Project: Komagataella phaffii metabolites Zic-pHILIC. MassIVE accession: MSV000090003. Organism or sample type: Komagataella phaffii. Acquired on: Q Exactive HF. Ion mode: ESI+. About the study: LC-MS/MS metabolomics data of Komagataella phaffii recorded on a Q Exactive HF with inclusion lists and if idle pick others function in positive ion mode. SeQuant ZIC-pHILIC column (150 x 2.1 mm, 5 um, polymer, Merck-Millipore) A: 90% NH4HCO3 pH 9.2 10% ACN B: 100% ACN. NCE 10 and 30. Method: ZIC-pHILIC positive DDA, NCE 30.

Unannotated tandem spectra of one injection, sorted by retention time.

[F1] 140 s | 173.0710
+++ [above 30% of base peak]: 86.0965 173.0710
++ [5-30%]: 132.1019
+ [below 5%]: 155.0603

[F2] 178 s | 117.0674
+++ [above 30% of base peak]: 71.0685
++ [5-30%]: 70.0652

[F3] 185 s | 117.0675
+++ [above 30% of base peak]: 71.0685
++ [5-30%]: 70.0652

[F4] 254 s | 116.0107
+++ [above 30% of base peak]: 70.0652
++ [5-30%]: 98.9841
+ [below 5%]: 54.0133

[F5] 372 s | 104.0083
+++ [above 30% of base peak]: 62.9819
++ [5-30%]: 58.0653
+ [below 5%]: 60.0809 81.0298

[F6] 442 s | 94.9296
+++ [above 30% of base peak]: 94.9296
++ [5-30%]: 68.0496
+ [below 5%]: 58.0407 78.0339 80.9343

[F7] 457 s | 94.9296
+++ [above 30% of base peak]: 94.9296
++ [5-30%]: 68.0496
+ [below 5%]: 80.0126 92.0875
